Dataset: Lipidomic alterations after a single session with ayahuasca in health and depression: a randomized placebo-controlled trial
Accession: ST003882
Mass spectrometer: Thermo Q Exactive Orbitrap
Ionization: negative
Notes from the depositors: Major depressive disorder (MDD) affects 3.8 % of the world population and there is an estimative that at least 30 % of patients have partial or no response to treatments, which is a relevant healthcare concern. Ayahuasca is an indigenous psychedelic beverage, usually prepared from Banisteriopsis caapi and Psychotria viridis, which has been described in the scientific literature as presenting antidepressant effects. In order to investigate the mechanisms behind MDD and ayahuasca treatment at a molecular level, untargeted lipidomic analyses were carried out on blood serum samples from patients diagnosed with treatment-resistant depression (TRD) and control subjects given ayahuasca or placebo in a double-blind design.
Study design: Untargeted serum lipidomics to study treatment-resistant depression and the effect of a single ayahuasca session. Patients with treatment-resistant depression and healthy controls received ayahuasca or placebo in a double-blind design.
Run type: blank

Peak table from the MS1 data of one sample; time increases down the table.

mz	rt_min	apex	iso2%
552.266	12.77	2.3e5	-
487.255	12.78	2.3e5	-
360.017	12.79	2.9e5	-
509.353	12.79	2.4e5	-
337.205	12.79	2.4e5	-
489.233	12.79	2.2e5	-
297.170	12.79	1.8e5	-
387.239	12.79	1.7e5	-
501.271	12.79	1.7e5	-
536.271	12.80	3.5e5	-
494.224	12.80	3.2e5	-
329.197	12.80	2.9e5	-
422.204	12.80	2.2e5	-
567.294	12.80	2.1e5	-
465.190	12.80	2.1e5	-
253.085	12.80	2.0e5	-
408.151	12.80	2.0e5	-
283.228	12.80	2.0e5	-
137.061	12.80	1.8e5	-
256.200	12.82	2.4e5	-
389.291	12.82	2.3e5	-
420.187	12.82	2.0e5	-
379.197	12.83	2.2e5	-
203.030	12.84	3.4e5	-
434.203	12.84	3.3e5	-
217.014	12.84	3.1e5	-
385.223	12.84	2.8e5	-
469.157	12.84	2.3e5	-
149.061	12.84	2.1e5	-
341.137	12.85	3.7e5	-
315.254	12.85	2.7e5	-
480.245	12.85	2.2e5	-
129.031	12.85	2.1e5	-
280.040	12.85	1.9e5	-
328.184	12.85	1.6e5	-
321.111	12.86	3.4e5	-
144.111	12.88	1.9e5	-
309.205	12.89	2.1e5	-
383.317	12.89	2.0e5	-
108.996	12.90	3.5e5	-
279.100	12.90	3.0e5	-
464.214	12.90	2.6e5	-
293.116	12.90	2.2e5	-
317.124	12.90	2.0e5	-
410.162	12.91	4.5e5	-
307.095	12.91	4.2e5	-
335.127	12.91	3.9e5	-
511.330	12.91	3.4e5	-
337.142	12.91	3.0e5	-
395.184	12.91	2.9e5	-
436.182	12.91	2.9e5	-
392.156	12.91	2.7e5	-
495.442	12.91	2.5e5	-
353.306	12.91	2.5e5	-
469.221	12.91	2.5e5	-
323.221	12.91	2.3e5	-
355.213	12.91	2.0e5	-
110.976	12.91	1.8e5	-
409.405	12.91	1.7e5	-
423.179	12.92	3.9e5	-
450.198	12.92	3.7e5	-
309.174	12.92	3.6e5	-
519.149	12.92	3.5e5	-
343.037	12.92	3.2e5	-
295.095	12.92	3.2e5	-
453.226	12.92	2.6e5	-
257.240	12.92	2.5e5	-
358.962	12.92	2.3e5	-
145.087	12.92	2.0e5	-
367.153	12.94	3.9e5	-
353.173	12.94	3.0e5	-
380.157	12.94	2.6e5	-
465.226	12.94	2.3e5	-
335.236	12.94	2.3e5	-
407.148	12.94	2.3e5	-
411.179	12.95	4.2e5	-
396.146	12.95	4.2e5	-
351.122	12.95	4.2e5	-
206.975	12.95	4.2e5	-
381.132	12.95	3.8e5	-
449.195	12.95	2.6e5	-
420.188	12.95	2.5e5	-
286.003	12.95	2.3e5	-
523.256	12.95	1.9e5	-
207.066	12.95	1.8e5	-
483.173	12.95	1.8e5	-
426.199	12.95	1.5e5	-
437.195	12.96	3.6e5	-
395.148	12.96	2.4e5	-
281.037	12.96	1.8e5	-
314.169	12.96	1.6e5	-
425.194	12.97	2.4e5	-
385.187	12.98	2.8e5	-
387.166	12.98	2.6e5	-
247.119	12.98	2.4e5	-
343.212	12.98	2.1e5	-
253.085	12.98	2.1e5	-
309.111	13.00	4.3e5	-
381.168	13.00	3.9e5	-
202.029	13.00	3.8e5	-
197.930	13.00	3.5e5	-
183.931	13.00	3.5e5	-
339.158	13.00	3.1e5	-
293.080	13.00	2.7e5	-
192.139	13.00	2.4e5	-
363.122	13.00	2.3e5	-
381.205	13.00	2.2e5	-
391.198	13.00	1.6e5	-
173.886	13.01	3.9e5	-
155.911	13.01	3.5e5	-
397.200	13.01	2.9e5	-
286.969	13.01	2.7e5	-
411.215	13.01	1.7e5	-
325.142	13.02	3.4e5	-
157.908	13.02	3.2e5	-
146.867	13.02	3.1e5	-
355.153	13.02	3.0e5	-
328.168	13.02	2.3e5	-
439.210	13.02	2.3e5	-
525.247	13.02	2.3e5	-
323.127	13.03	2.7e5	-
334.970	13.03	2.2e5	-
391.153	13.03	2.1e5	-
200.905	13.04	3.2e5	-
429.213	13.04	2.9e5	-
144.870	13.04	2.8e5	-
355.176	13.04	2.0e5	-
522.256	13.04	1.7e5	-
323.021	13.06	2.9e5	-
241.071	13.06	2.7e5	-
405.213	13.07	2.3e5	-
275.114	13.07	1.7e5	-
255.088	13.08	3.2e5	-
489.191	13.08	1.7e5	-
357.228	13.08	1.6e5	-
452.213	13.09	3.7e5	-
259.082	13.09	3.7e5	-
478.229	13.09	3.6e5	-
467.206	13.09	3.6e5	-
492.246	13.09	3.2e5	-
351.158	13.09	3.0e5	-
424.179	13.09	2.9e5	-
325.106	13.09	2.8e5	-
438.198	13.09	2.7e5	-
496.313	13.09	2.7e5	-
450.198	13.09	2.6e5	-
245.139	13.09	2.6e5	-
182.950	13.09	2.6e5	-
339.122	13.09	2.5e5	-
208.016	13.09	2.0e5	-
140.913	13.09	1.9e5	-
375.239	13.09	1.9e5	-
169.051	13.10	3.4e5	-
141.011	13.10	3.2e5	-
187.061	13.11	3.3e5	-
491.246	13.11	3.1e5	-
503.286	13.11	2.6e5	-
323.221	13.11	2.0e5	-
309.205	13.11	1.7e5	-
380.033	13.13	4.4e5	-
593.277	13.13	2.5e5	-
489.271	13.13	2.0e5	-
229.072	13.14	2.2e5	-
489.248	13.15	3.2e5	-
365.956	13.15	2.8e5	-
399.202	13.15	2.3e5	-
247.118	13.15	2.2e5	-
243.087	13.16	3.0e5	-
141.053	13.16	2.6e5	-
423.260	13.16	2.6e5	-
325.201	13.16	2.3e5	-
475.255	13.16	2.2e5	-
241.057	13.16	2.1e5	-
201.150	13.16	1.8e5	-
547.312	13.17	2.7e5	-
250.917	13.17	2.6e5	-
543.284	13.17	2.5e5	-
429.249	13.17	2.3e5	-
144.111	13.17	2.0e5	-
214.109	13.17	2.0e5	-
329.233	13.17	2.0e5	-
112.077	13.17	1.9e5	-
204.994	13.18	4.5e5	-
364.979	13.18	2.9e5	-
334.917	13.18	2.9e5	-
338.937	13.18	2.9e5	-
425.053	13.18	2.7e5	-
742.539	13.18	2.5e5	-
517.302	13.18	2.3e5	-
159.103	13.18	2.3e5	-
401.182	13.18	2.2e5	-
317.124	13.18	2.2e5	-
340.934	13.18	1.8e5	-
127.996	13.18	1.8e5	-
332.920	13.20	4.4e5	-
443.045	13.20	3.1e5	-
361.223	13.20	2.4e5	-
345.228	13.20	2.3e5	-
399.239	13.20	2.2e5	-
414.923	13.21	4.3e5	-
